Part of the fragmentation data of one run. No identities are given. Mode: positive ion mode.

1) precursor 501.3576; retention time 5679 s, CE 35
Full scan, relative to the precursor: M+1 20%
{149.077, 14} | {159.030, 16} | {195.226, 44} | {213.174, 10} | {215.182, 16} | {251.130, 10} | {253.126, 11} | {269.234, 8} | {289.246, 8} | {311.349, 15} | {391.342, 40} | {409.328, 100} | {417.364, 10} | {427.405, 35} | {443.329, 13} | {445.364, 15} | {465.348, 14} | {483.355, 92}

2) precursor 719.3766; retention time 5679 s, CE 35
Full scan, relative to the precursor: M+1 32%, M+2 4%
{342.401, 33} | {440.710, 23} | {460.911, 32} | {467.511, 27} | {469.491, 29} | {475.257, 32} | {476.373, 35} | {491.276, 30} | {507.312, 64} | {508.338, 84} | {538.183, 22} | {545.166, 100} | {561.247, 22} | {586.365, 25} | {613.217, 22} | {653.398, 30} | {701.803, 33} | {702.478, 39}

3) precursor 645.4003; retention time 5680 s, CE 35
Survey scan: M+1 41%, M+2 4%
{308.382, 5} | {339.173, 6} | {340.339, 5} | {341.382, 6} | {360.313, 5} | {378.228, 5} | {382.276, 6} | {395.181, 5} | {396.299, 8} | {416.377, 8} | {434.360, 12} | {502.285, 7} | {572.306, 14} | {587.374, 5} | {592.319, 10} | {598.378, 5} | {610.316, 29} | {628.343, 100}

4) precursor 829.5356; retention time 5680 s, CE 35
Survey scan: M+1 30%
{445.514, 28} | {465.137, 12} | {549.162, 12} | {585.731, 10} | {587.172, 15} | {659.649, 15} | {663.647, 12} | {713.612, 14} | {719.688, 14} | {737.289, 16} | {741.256, 17} | {769.309, 25} | {785.598, 27} | {788.365, 10} | {795.273, 12} | {796.979, 34} | {797.652, 100} | {811.734, 36}

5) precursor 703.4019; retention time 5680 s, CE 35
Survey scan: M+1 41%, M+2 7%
{453.241, 26} | {454.281, 9} | {491.277, 100} | {492.325, 36} | {686.527, 5}

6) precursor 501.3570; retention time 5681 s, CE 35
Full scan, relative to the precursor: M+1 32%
{159.121, 7} | {173.044, 7} | {195.141, 27} | {211.202, 7} | {225.175, 6} | {269.205, 8} | {281.229, 6} | {303.297, 11} | {329.260, 9} | {389.344, 6} | {391.383, 33} | {403.316, 9} | {409.364, 88} | {427.479, 26} | {445.462, 12} | {447.440, 10} | {465.255, 14} | {483.396, 100}

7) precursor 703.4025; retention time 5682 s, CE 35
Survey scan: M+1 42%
{453.261, 31} | {454.375, 9} | {491.308, 100} | {492.415, 34} | {686.477, 6}

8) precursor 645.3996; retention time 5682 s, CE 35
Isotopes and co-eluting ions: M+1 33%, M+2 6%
{269.280, 7} | {270.253, 5} | {324.237, 5} | {341.218, 7} | {342.281, 8} | {359.414, 6} | {360.443, 5} | {415.496, 4} | {416.451, 6} | {433.042, 10} | {434.274, 9} | {500.223, 4} | {502.400, 6} | {542.335, 4} | {592.524, 6} | {610.509, 32} | {628.349, 100}

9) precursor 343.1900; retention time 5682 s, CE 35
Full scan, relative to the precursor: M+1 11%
{191.061, 100} | {324.380, 12} | {325.337, 24}

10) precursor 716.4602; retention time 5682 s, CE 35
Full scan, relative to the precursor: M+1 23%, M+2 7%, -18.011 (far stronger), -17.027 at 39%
{253.124, 60} | {353.025, 85} | {381.722, 48} | {476.661, 34} | {485.679, 40} | {491.671, 37} | {497.222, 32} | {518.437, 28} | {550.676, 27} | {573.356, 87} | {574.530, 30} | {594.862, 31} | {655.374, 27} | {674.548, 27} | {680.095, 83} | {697.280, 38} | {698.059, 100} | {699.475, 42}

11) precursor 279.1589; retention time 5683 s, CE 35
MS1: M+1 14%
{149.043, 49} | {204.920, 100} | {223.105, 6} | {234.971, 8} | {237.167, 5} | {261.115, 24}

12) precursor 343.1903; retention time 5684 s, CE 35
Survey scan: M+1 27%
{191.050, 100} | {324.304, 5} | {325.207, 16}

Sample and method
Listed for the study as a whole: Petroselinum crispum, blank sample
Mass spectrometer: LTQ-FT (Thermo Fisher Scientific)
This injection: treatment: greenhouse grown, 15N labeled; tissue: shoot; organism: Petroselinum crispum; cultivar: Paramount
Project: LC-MS analysis of parsley
